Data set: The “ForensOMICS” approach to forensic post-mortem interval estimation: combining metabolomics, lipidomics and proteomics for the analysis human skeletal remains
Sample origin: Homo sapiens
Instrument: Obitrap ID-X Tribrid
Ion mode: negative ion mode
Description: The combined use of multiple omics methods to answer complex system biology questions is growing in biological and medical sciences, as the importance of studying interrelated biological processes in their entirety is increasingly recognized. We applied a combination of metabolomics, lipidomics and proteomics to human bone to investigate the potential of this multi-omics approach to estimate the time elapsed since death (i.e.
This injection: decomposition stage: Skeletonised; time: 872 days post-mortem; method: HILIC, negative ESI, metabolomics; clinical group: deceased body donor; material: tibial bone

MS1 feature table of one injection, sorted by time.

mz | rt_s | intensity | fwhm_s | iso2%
764.637 | 638 | 6.0e4 | 3 | -
740.674 | 638 | 4.4e4 | 5 | -
725.639 | 642 | 1.5e5 | 5 | -
913.604 | 644 | 8.7e4 | 95 | -
823.540 | 644 | 6.6e4 | 67 | -
686.620 | 646 | 2.2e5 | 5 | 33
697.652 | 646 | 1.7e5 | 5 | -
713.639 | 647 | 6.6e4 | 5 | -
765.576 | 650 | 3.0e5 | 108 | -
755.544 | 650 | 2.4e5 | 44 | -
913.744 | 650 | 1.0e5 | 6 | 25
818.722 | 651 | 1.0e5 | 6 | -
808.693 | 651 | 5.6e4 | 6 | 52
441.279 | 651 | 4.5e4 | 57 | -
843.740 | 652 | 4.6e4 | 6 | -
866.590 | 653 | 1.0e5 | 99 | -
710.665 | 654 | 4.3e4 | 6 | -
862.727 | 654 | 4.1e4 | 8 | -
844.737 | 654 | 2.5e5 | 5 | -
680.654 | 655 | 1.4e5 | 5 | -
834.708 | 655 | 1.2e5 | 6 | 42
670.625 | 655 | 7.4e4 | 5 | -
831.561 | 656 | 2.4e5 | 47 | 29
912.602 | 657 | 1.2e5 | 92 | -
861.727 | 657 | 6.1e4 | 7 | -
790.652 | 657 | 4.4e4 | 5 | -
739.655 | 657 | 1.2e5 | 5 | -
870.752 | 657 | 1.2e5 | 5 | -
860.723 | 657 | 5.1e4 | 7 | -
566.901 | 657 | 4.7e4 | 100 | -
356.922 | 658 | 7.5e4 | 224 | -
754.547 | 659 | 2.6e5 | 48 | -
875.611 | 659 | 9.4e4 | 61 | -
782.571 | 659 | 4.0e4 | 15 | -
731.596 | 659 | 2.2e5 | 4 | -
756.545 | 659 | 1.2e5 | 78 | -
844.631 | 659 | 7.3e4 | 123 | -
902.574 | 659 | 4.7e4 | 46 | -
822.611 | 660 | 1.4e5 | 81 | -
944.621 | 661 | 6.8e4 | 52 | -
876.611 | 662 | 4.3e4 | 35 | -
818.721 | 664 | 7.6e4 | 6 | -
865.586 | 666 | 1.3e5 | 69 | -
954.649 | 666 | 1.7e5 | 106 | -
844.736 | 666 | 1.4e5 | 6 | -
956.647 | 666 | 9.3e4 | 78 | -
823.616 | 667 | 1.1e5 | 79 | -
834.708 | 667 | 8.7e4 | 5 | -
855.558 | 667 | 5.7e4 | 83 | -
867.589 | 667 | 4.3e4 | 37 | -
724.680 | 667 | 4.1e4 | 5 | -
870.751 | 670 | 5.2e4 | 7 | -
508.348 | 670 | 1.1e5 | 143 | -
980.760 | 673 | 4.3e4 | 34 | -
873.607 | 674 | 2.9e5 | 82 | -
799.592 | 674 | 7.2e4 | 79 | -
502.857 | 674 | 4.6e4 | 38 | -
955.649 | 678 | 1.4e5 | 118 | -
979.758 | 678 | 7.1e4 | 36 | -
820.736 | 678 | 5.8e4 | 6 | -
957.646 | 679 | 4.4e4 | 98 | -
836.724 | 679 | 2.1e5 | 6 | 47
863.742 | 680 | 1.1e5 | 6 | 25
862.740 | 680 | 8.0e4 | 5 | -
798.592 | 682 | 1.7e5 | 78 | -
872.768 | 682 | 1.4e5 | 6 | 25
570.843 | 682 | 7.6e4 | 182 | -
1044.699 | 682 | 5.7e4 | 70 | -
863.742 | 690 | 4.9e4 | 6 | -
846.752 | 691 | 2.4e5 | 5 | 20
836.723 | 691 | 1.1e5 | 5 | 39
872.768 | 694 | 7.0e4 | 7 | 27
936.697 | 697 | 5.5e4 | 18 | -
837.615 | 698 | 2.2e5 | 124 | -
874.611 | 698 | 2.0e5 | 76 | -
791.605 | 698 | 1.2e5 | 110 | -
1045.701 | 698 | 4.6e4 | 25 | -
916.669 | 698 | 4.6e4 | 20 | -
824.619 | 699 | 5.1e4 | 19 | -
904.602 | 701 | 4.9e4 | 18 | -
979.757 | 701 | 6.6e4 | 19 | -
895.653 | 701 | 6.5e4 | 46 | -
828.585 | 704 | 5.6e4 | 24 | -
895.579 | 704 | 4.7e4 | 75 | -
947.649 | 705 | 4.5e4 | 17 | -
729.580 | 705 | 6.7e4 | 4 | -
827.584 | 706 | 1.1e5 | 78 | -
874.783 | 707 | 7.3e4 | 6 | -
864.754 | 707 | 4.3e4 | 6 | -
987.693 | 708 | 6.2e4 | 17 | -
848.768 | 708 | 5.0e4 | 7 | -
903.599 | 708 | 6.0e4 | 23 | -
833.652 | 709 | 1.5e5 | 133 | -
852.603 | 709 | 4.4e4 | 22 | -
1091.844 | 709 | 4.2e4 | 22 | -
1005.805 | 710 | 1.1e5 | 9 | -
1007.823 | 716 | 1.7e5 | 10 | 25
726.385 | 722 | 5.9e4 | 8 | -
936.697 | 727 | 5.8e4 | 21 | -
1092.847 | 727 | 5.1e4 | 19 | -
826.586 | 728 | 1.3e5 | 22 | -
938.628 | 728 | 1.3e5 | 53 | -
834.654 | 728 | 9.2e4 | 123 | -
980.760 | 728 | 4.2e4 | 21 | -
439.282 | 729 | 1.1e5 | 52 | -
937.700 | 729 | 4.5e4 | 21 | -
987.693 | 730 | 6.6e4 | 19 | -
947.648 | 730 | 5.2e4 | 14 | -
904.602 | 731 | 4.8e4 | 18 | -
955.849 | 733 | 8.4e4 | 7 | -
1051.797 | 733 | 4.1e4 | 16 | -
944.817 | 734 | 7.0e4 | 6 | -
954.845 | 735 | 1.2e5 | 7 | -
997.795 | 735 | 8.0e4 | 8 | 58
1007.824 | 736 | 2.6e5 | 8 | 30
912.678 | 736 | 8.9e4 | 21 | -
945.820 | 736 | 5.3e4 | 8 | 38
916.670 | 736 | 4.6e4 | 23 | -
928.830 | 736 | 7.3e4 | 10 | 28
902.815 | 736 | 4.6e4 | 6 | -
869.630 | 737 | 2.6e5 | 24 | -
825.584 | 737 | 1.7e5 | 98 | -
979.758 | 737 | 8.2e4 | 22 | -
1049.797 | 737 | 4.6e4 | 19 | -
946.648 | 737 | 8.8e4 | 20 | -
1091.844 | 737 | 5.4e4 | 19 | -
997.683 | 737 | 5.1e4 | 27 | -
918.801 | 737 | 4.9e4 | 10 | 60
412.121 | 746 | 9.5e4 | 7 | -
955.849 | 746 | 4.9e4 | 8 | -
997.795 | 750 | 4.6e4 | 8 | 44
911.677 | 753 | 1.7e5 | 24 | -
937.626 | 753 | 1.3e5 | 116 | -
936.696 | 753 | 7.0e4 | 23 | -
1093.844 | 753 | 4.9e4 | 22 | -
913.678 | 753 | 4.5e4 | 20 | -
945.646 | 754 | 1.4e5 | 24 | -
894.649 | 754 | 1.0e5 | 22 | -
411.268 | 755 | 5.7e4 | 28 | -
956.861 | 758 | 1.9e5 | 6 | 28
946.832 | 759 | 1.0e5 | 5 | 50
939.627 | 759 | 6.0e4 | 55 | -
977.757 | 759 | 1.5e5 | 23 | -
831.652 | 759 | 4.4e4 | 8 | -
847.667 | 760 | 6.3e4 | 13 | -
1091.844 | 760 | 6.6e4 | 19 | -
896.652 | 760 | 4.3e4 | 25 | -
1085.906 | 760 | 4.2e4 | 5 | -
870.631 | 761 | 1.5e5 | 24 | -
930.846 | 762 | 1.1e5 | 6 | -
920.817 | 762 | 8.5e4 | 5 | 49
1049.797 | 762 | 5.2e4 | 21 | -
946.648 | 763 | 1.0e5 | 13 | -
979.758 | 763 | 8.4e4 | 22 | -
1092.846 | 763 | 5.7e4 | 22 | -
910.680 | 764 | 1.8e5 | 24 | -
409.289 | 765 | 5.7e4 | 78 | -
1094.844 | 766 | 4.1e4 | 6 | -
895.653 | 766 | 8.3e4 | 25 | -
909.677 | 767 | 2.4e5 | 25 | -
987.693 | 767 | 6.9e4 | 12 | -
937.699 | 767 | 5.0e4 | 23 | -
1051.797 | 767 | 4.4e4 | 17 | -
868.633 | 767 | 2.9e5 | 26 | -
947.648 | 767 | 4.4e4 | 19 | -
1053.881 | 770 | 5.2e4 | 6 | -
930.846 | 774 | 6.9e4 | 5 | 35
922.709 | 781 | 1.7e5 | 33 | -
980.675 | 781 | 9.9e4 | 25 | 28
796.594 | 781 | 8.5e4 | 26 | -
833.653 | 781 | 5.0e4 | 9 | -
870.631 | 782 | 1.3e5 | 11 | 22
894.650 | 782 | 1.0e5 | 9 | 35
441.279 | 782 | 4.9e4 | 26 | -
945.646 | 783 | 1.1e5 | 9 | 40
560.347 | 783 | 8.0e4 | 28 | -
874.610 | 783 | 4.7e4 | 27 | -
684.338 | 783 | 4.5e4 | 9 | -
988.695 | 783 | 6.5e4 | 24 | -
869.630 | 784 | 2.3e5 | 12 | -
754.547 | 784 | 5.6e4 | 28 | -
909.677 | 785 | 2.4e5 | 27 | -
795.592 | 785 | 1.3e5 | 28 | -
913.679 | 785 | 4.9e4 | 7 | -
936.696 | 786 | 7.4e4 | 26 | -
825.584 | 786 | 4.4e4 | 26 | -
439.282 | 787 | 1.2e5 | 27 | -
910.680 | 788 | 1.8e5 | 27 | -
979.758 | 788 | 1.0e5 | 26 | -
1050.799 | 788 | 5.9e4 | 25 | -
977.757 | 789 | 1.6e5 | 27 | -
958.877 | 789 | 1.2e5 | 5 | 25
797.591 | 789 | 7.1e4 | 27 | -
948.848 | 789 | 6.8e4 | 4 | 57
979.672 | 789 | 1.2e5 | 31 | -
483.326 | 789 | 1.1e5 | 28 | -
481.329 | 790 | 2.9e5 | 28 | -
873.608 | 790 | 8.5e4 | 12 | -
987.693 | 790 | 7.6e4 | 26 | -
1049.797 | 790 | 6.3e4 | 26 | -
831.560 | 790 | 5.2e4 | 25 | -
1078.837 | 790 | 5.0e4 | 29 | -
755.544 | 790 | 4.8e4 | 27 | -
1069.876 | 790 | 4.4e4 | 5 | 43
1092.846 | 790 | 6.9e4 | 26 | -
648.368 | 790 | 6.8e4 | 29 | -
798.592 | 790 | 4.6e4 | 27 | -
980.759 | 792 | 6.2e4 | 27 | -
978.760 | 795 | 1.2e5 | 26 | -
911.677 | 797 | 1.7e5 | 27 | -
1091.844 | 797 | 8.1e4 | 26 | -
912.678 | 799 | 1.0e5 | 27 | -
999.834 | 800 | 7.0e4 | 5 | 32
1051.797 | 800 | 5.0e4 | 26 | -
411.268 | 800 | 7.4e4 | 29 | -
753.545 | 801 | 9.4e4 | 27 | -
958.876 | 802 | 6.2e4 | 7 | -
409.289 | 802 | 5.7e4 | 28 | -
509.350 | 802 | 4.4e4 | 28 | -
1093.844 | 803 | 6.7e4 | 26 | -
482.331 | 803 | 1.0e5 | 28 | -
910.680 | 817 | 1.9e5 | 15 | -
912.679 | 817 | 8.7e4 | 15 | -
936.697 | 818 | 6.7e4 | 13 | 43
909.677 | 819 | 2.7e5 | 15 | -
988.696 | 819 | 6.0e4 | 12 | -
911.677 | 821 | 1.7e5 | 16 | -
987.693 | 821 | 6.9e4 | 12 | -
1077.834 | 823 | 5.9e4 | 33 | -
987.786 | 835 | 2.4e5 | 87 | -
1109.854 | 836 | 4.2e4 | 66 | -
978.760 | 838 | 1.4e5 | 50 | -
990.791 | 838 | 4.2e4 | 48 | -
988.789 | 840 | 1.8e5 | 87 | -
1120.884 | 841 | 7.7e4 | 70 | 26
977.757 | 842 | 2.0e5 | 50 | -
979.758 | 842 | 1.3e5 | 50 | -
1119.881 | 862 | 8.5e4 | 67 | -
1110.857 | 865 | 4.4e4 | 42 | -
